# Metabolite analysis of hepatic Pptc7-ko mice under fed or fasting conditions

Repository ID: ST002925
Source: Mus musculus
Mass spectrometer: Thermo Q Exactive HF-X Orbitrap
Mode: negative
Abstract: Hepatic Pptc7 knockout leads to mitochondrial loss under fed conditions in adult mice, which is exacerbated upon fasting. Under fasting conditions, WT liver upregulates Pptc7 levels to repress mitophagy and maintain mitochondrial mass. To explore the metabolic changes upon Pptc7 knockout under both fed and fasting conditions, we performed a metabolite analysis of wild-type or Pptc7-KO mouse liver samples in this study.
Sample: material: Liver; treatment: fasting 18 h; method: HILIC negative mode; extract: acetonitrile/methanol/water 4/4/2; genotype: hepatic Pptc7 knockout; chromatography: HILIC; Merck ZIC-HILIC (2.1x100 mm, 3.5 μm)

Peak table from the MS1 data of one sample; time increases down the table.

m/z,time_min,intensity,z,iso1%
73.028,2.24,6.7e6,-,-
200.129,2.24,4.8e6,1,11
131.034,2.24,4.5e6,-,-
295.888,2.24,1.4e6,-,-
255.160,2.24,1.2e6,-,-
227.202,2.24,1.2e6,-,-
145.086,2.24,1.1e6,-,-
430.836,2.25,4.0e6,-,-
293.945,2.25,3.8e6,-,-
352.858,2.25,3.5e6,1,31
173.009,2.25,3.4e6,1,7
129.018,2.25,3.3e6,-,-
274.880,2.25,3.2e6,-,-
112.987,2.25,2.3e6,1,11
452.818,2.25,2.1e6,-,-
101.060,2.25,1.8e6,-,-
214.914,2.25,1.7e6,-,-
412.825,2.25,1.7e6,1,30
470.828,2.25,1.6e6,1,38
145.013,2.25,1.3e6,-,-
508.813,2.25,1.1e6,-,-
186.113,2.25,1.0e6,-,-
313.120,2.25,1.0e6,-,-
541.978,2.25,1.0e6,-,-
177.022,2.25,1.0e6,-,-
448.846,2.25,9.7e5,-,-
129.091,2.25,8.0e5,-,-
171.102,2.25,7.7e5,-,-
432.833,2.25,7.7e5,-,-
496.826,2.25,7.3e5,-,-
229.145,2.25,7.0e5,-,-
115.039,2.26,1.5e6,-,-
156.943,2.26,1.3e6,-,-
125.024,2.26,1.2e6,-,-
83.024,2.26,8.5e5,-,-
572.806,2.26,2.6e6,-,-
155.946,2.26,2.0e6,-,-
440.106,2.26,8.5e5,-,-
236.918,2.26,6.9e5,-,-
310.956,2.27,2.7e6,1,18
374.840,2.27,8.7e5,-,-
452.872,2.27,6.9e5,-,-
101.024,2.28,4.6e6,1,6
185.012,2.29,1.8e6,-,-
71.013,2.29,1.4e6,-,-
208.073,2.29,9.6e5,-,-
234.976,2.29,8.5e5,-,-
174.954,2.31,5.2e6,-,-
254.907,2.31,2.7e6,-,-
396.931,2.31,1.2e6,-,-
135.970,2.33,3.7e6,-,-
374.949,2.33,6.8e5,-,-
254.961,2.33,4.4e6,-,-
146.908,2.33,1.3e6,-,-
393.905,2.33,6.8e5,-,-
180.033,2.34,2.6e6,-,-
376.891,2.34,1.1e6,-,-
495.828,2.34,9.0e5,-,-
393.851,2.34,7.5e5,-,-
148.906,2.34,7.1e5,-,-
330.902,2.34,6.8e5,-,-
97.003,2.35,1.1e6,-,-
178.072,2.35,8.9e5,-,-
140.009,2.36,3.7e6,-,-
112.014,2.36,9.9e5,-,-
315.873,2.36,6.8e5,-,-
183.015,2.37,1.1e6,-,-
174.961,2.37,1.0e6,-,-
233.978,2.37,9.9e5,-,-
315.927,2.38,1.9e6,-,-
316.924,2.38,1.2e6,-,-
594.788,2.38,1.2e6,-,-
574.804,2.38,9.1e5,-,-
522.330,2.38,7.9e5,-,-
516.289,2.39,5.6e6,-,-
309.095,2.39,4.0e6,-,-
314.874,2.39,3.2e6,-,-
147.029,2.39,2.8e6,-,-
494.828,2.39,2.8e6,-,-
332.884,2.39,2.6e6,1,23
392.905,2.39,2.5e6,-,-
392.851,2.39,2.4e6,-,-
107.035,2.39,1.9e6,-,-
414.887,2.39,1.8e6,1,29
533.187,2.39,1.7e6,1,23
474.854,2.39,1.7e6,1,27
336.910,2.39,1.7e6,-,-
456.844,2.39,1.1e6,1,26
142.014,2.39,1.0e6,-,-
396.877,2.39,9.4e5,-,-
485.327,2.39,8.9e5,1,33
172.036,2.39,8.8e5,-,-
534.820,2.39,8.6e5,-,-
513.838,2.39,8.3e5,-,-
672.766,2.39,6.9e5,-,-
215.042,2.39,6.7e5,-,-
85.003,2.39,2.4e6,-,-
135.044,2.39,2.1e6,-,-
118.058,2.40,3.1e6,-,-
167.979,2.42,7.0e5,-,-
